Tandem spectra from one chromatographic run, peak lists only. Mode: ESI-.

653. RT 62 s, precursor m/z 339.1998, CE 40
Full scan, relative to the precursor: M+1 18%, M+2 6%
339.2000(100.0%)
337.2984(3.3%)
203.0868(80.3%)
202.0788(91.5%)
201.0716(27.2%)
197.0277(3.3%)
183.0124(34.9%)
90.8644(3.2%)

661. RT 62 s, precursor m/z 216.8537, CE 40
216.8539(68.6%)
203.0868(49.7%)
202.0788(56.0%)
201.0720(15.1%)
199.8511(100.0%)
199.8273(3.7%)
174.9927(19.1%)
116.9286(78.3%)
99.9260(5.4%)
61.9884(2.9%)
59.0139(73.6%)

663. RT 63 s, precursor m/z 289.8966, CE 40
289.8955(10.5%)
271.8869(5.5%)
245.9077(18.9%)
230.8838(9.4%)
229.8760(8.6%)
227.8955(20.5%)
203.0867(72.7%)
202.0788(100.0%)
201.0714(22.7%)

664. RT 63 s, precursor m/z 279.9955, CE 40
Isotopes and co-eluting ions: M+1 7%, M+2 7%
279.9964(10.0%)
203.0865(99.3%)
202.0788(100.0%)
201.0713(34.9%)
200.0024(31.1%)
120.0452(15.4%)
116.9107(2.6%)
79.9576(5.9%)

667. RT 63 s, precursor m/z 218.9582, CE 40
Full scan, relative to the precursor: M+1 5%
203.0868(97.4%)
202.0788(100.0%)
202.0578(2.9%)
201.8513(7.7%)
201.0717(29.6%)
174.9692(6.0%)
159.9453(10.3%)
116.9290(4.0%)
115.9557(10.5%)
110.1041(2.8%)
97.0188(2.5%)
59.0140(8.5%)

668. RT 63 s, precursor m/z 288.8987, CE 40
288.8982(8.9%)
270.8871(2.8%)
246.8887(3.9%)
244.9086(14.1%)
229.8849(27.8%)
203.0869(79.3%)
202.1031(4.4%)
202.0788(100.0%)
201.0717(26.5%)
158.0616(2.8%)
59.0139(2.9%)

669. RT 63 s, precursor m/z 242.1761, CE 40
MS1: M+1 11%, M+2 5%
242.1760(23.0%)
225.1493(13.3%)
224.1647(2.9%)
203.0869(96.8%)
202.0788(100.0%)
201.0718(26.6%)
181.1607(4.2%)
79.0926(2.7%)

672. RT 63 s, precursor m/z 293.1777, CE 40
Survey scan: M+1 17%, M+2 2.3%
293.1791(56.4%)
274.8826(5.6%)
236.1052(26.2%)
221.1544(31.3%)
220.1465(17.3%)
214.7989(2.8%)
203.0867(91.1%)
202.1030(2.7%)
202.0788(100.0%)
201.0712(29.4%)
96.9601(63.6%)

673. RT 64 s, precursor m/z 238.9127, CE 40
238.9142(2.3%)
223.0287(18.5%)
207.0414(7.5%)
203.0869(85.3%)
202.1034(3.7%)
202.0788(100.0%)
201.0717(28.1%)
196.9800(7.3%)
194.9069(10.8%)
176.8954(2.7%)
142.9251(4.2%)
135.9660(2.2%)
116.9287(18.5%)
115.9208(4.9%)
68.0959(2.2%)
66.9753(2.2%)
61.9885(8.6%)
59.0138(41.9%)

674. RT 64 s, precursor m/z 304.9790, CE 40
304.9780(6.0%)
203.0869(90.5%)
202.0788(100.0%)
201.0716(28.9%)
177.9042(3.9%)
162.9160(5.8%)
140.0490(2.2%)
111.0234(2.4%)
85.0298(3.2%)

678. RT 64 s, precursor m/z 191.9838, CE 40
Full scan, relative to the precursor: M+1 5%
176.9611(8.9%)
132.9707(19.1%)
59.0138(100.0%)
50.9908(6.6%)

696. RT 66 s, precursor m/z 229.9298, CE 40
203.0867(86.1%)
202.1034(4.4%)
202.0788(100.0%)
201.0713(21.5%)
110.9048(3.0%)
109.0665(3.0%)
108.0295(2.8%)

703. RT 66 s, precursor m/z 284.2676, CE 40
284.2683(50.5%)
235.9631(2.7%)
221.9235(2.8%)
203.0867(81.7%)
202.1033(4.8%)
202.0788(100.0%)
202.0540(3.9%)
201.0717(25.2%)
183.0663(3.7%)
139.0756(3.2%)
82.0175(3.1%)
55.9182(2.6%)

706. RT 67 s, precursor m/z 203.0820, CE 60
201.0717(100.0%)
59.0139(80.1%)

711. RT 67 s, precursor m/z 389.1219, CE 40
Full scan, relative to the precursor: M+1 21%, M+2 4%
389.1207(18.4%)
346.8666(2.2%)
258.8899(3.0%)
223.0467(4.8%)
205.0482(6.2%)
203.0870(49.1%)
202.1032(2.2%)
202.0788(59.7%)
201.0714(21.2%)
183.0663(100.0%)
183.0451(3.4%)
139.0764(56.5%)

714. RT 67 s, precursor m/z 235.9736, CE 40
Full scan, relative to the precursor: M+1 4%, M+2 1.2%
203.0871(22.8%)
202.0788(30.7%)
201.0713(8.0%)
194.9811(8.8%)
177.9581(6.2%)
133.9680(5.6%)
89.9784(2.2%)
80.9656(3.3%)
60.0172(7.5%)
59.0139(100.0%)

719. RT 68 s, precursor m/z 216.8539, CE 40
216.8537(46.0%)
203.0868(68.9%)
202.1031(2.9%)
202.0788(76.9%)
202.0540(3.7%)
201.0723(22.4%)
199.8511(58.0%)
174.9924(30.2%)
155.8734(2.4%)
116.9287(46.2%)
69.0671(2.7%)
59.0139(100.0%)

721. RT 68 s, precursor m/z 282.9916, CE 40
282.9914(8.7%)
264.9809(15.1%)
239.0001(2.4%)
203.0870(39.6%)
202.1030(2.3%)
202.0788(49.5%)
201.0715(12.0%)
192.9964(2.3%)
192.9591(2.9%)
148.9704(2.1%)
116.9286(100.0%)
100.9336(6.9%)
99.9260(2.7%)

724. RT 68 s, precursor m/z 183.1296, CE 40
139.0766(100.0%)

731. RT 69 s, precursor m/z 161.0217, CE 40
161.0222(6.2%)
145.0269(4.3%)
142.9250(17.2%)
118.9270(9.3%)
117.9286(4.1%)
116.9285(100.0%)
115.9208(2.6%)
66.0098(5.8%)

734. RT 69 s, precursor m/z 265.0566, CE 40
265.0550(10.8%)
236.9853(4.0%)
221.0667(6.2%)
203.0869(53.2%)
202.0788(55.9%)
201.0710(14.7%)
192.9597(3.1%)
183.0659(8.6%)
148.9697(3.9%)
139.0766(5.7%)
100.9336(2.9%)
96.9601(100.0%)

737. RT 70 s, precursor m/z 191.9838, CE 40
176.9610(10.5%)
132.9709(15.1%)
112.9892(7.2%)
75.9897(6.7%)
59.0138(100.0%)

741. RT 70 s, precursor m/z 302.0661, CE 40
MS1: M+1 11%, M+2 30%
203.0866(97.4%)
202.0788(100.0%)
201.0711(30.2%)
98.0644(3.8%)

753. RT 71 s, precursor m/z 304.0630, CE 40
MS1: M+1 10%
203.0869(89.3%)
202.0788(100.0%)
201.0716(32.0%)
176.8703(3.1%)

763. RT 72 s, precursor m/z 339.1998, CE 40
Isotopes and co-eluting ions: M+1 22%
339.2003(100.0%)
229.0901(2.1%)
203.0867(66.0%)
202.0788(74.4%)
201.0713(21.5%)
183.0120(39.7%)
170.0042(2.8%)
143.9449(2.2%)
133.8406(2.1%)
73.9101(2.1%)

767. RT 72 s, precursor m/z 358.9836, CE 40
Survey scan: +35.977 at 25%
358.9823(5.0%)
236.0709(3.4%)
226.9424(8.4%)
223.9295(35.8%)
203.0869(89.5%)
202.0788(100.0%)
201.0714(27.3%)
167.9038(3.6%)
166.8151(3.1%)
165.9240(24.8%)
163.9084(3.2%)
151.9088(6.6%)
134.0473(15.0%)
121.8974(37.0%)
109.8976(14.6%)
108.9414(3.0%)
79.9577(3.9%)
71.0140(3.4%)

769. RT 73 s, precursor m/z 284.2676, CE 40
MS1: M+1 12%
284.2680(52.9%)
215.8176(3.1%)
203.0871(94.9%)
202.0788(100.0%)
201.0719(28.9%)

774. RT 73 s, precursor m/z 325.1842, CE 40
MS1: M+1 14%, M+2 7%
325.1844(99.4%)
294.0068(3.3%)
203.0870(95.7%)
202.0788(100.0%)
201.0717(36.5%)
183.0123(42.8%)
131.9625(2.9%)
127.1018(2.7%)

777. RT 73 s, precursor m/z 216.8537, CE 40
216.8537(40.5%)
203.0869(46.8%)
202.0788(58.5%)
201.0715(17.8%)
199.8511(64.4%)
174.9925(26.3%)
132.9822(2.8%)
116.9286(47.9%)
99.9261(3.5%)
80.9654(2.2%)
59.0138(100.0%)

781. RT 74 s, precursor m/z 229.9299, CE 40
203.0868(91.4%)
202.1030(4.4%)
202.0788(100.0%)
201.0715(33.0%)
162.8259(3.1%)

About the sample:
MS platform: Thermo Orbitrap Exploris 120
Preparation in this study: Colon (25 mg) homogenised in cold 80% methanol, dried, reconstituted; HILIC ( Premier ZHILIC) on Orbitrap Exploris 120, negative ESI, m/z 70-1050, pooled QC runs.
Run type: pooled QC
Sample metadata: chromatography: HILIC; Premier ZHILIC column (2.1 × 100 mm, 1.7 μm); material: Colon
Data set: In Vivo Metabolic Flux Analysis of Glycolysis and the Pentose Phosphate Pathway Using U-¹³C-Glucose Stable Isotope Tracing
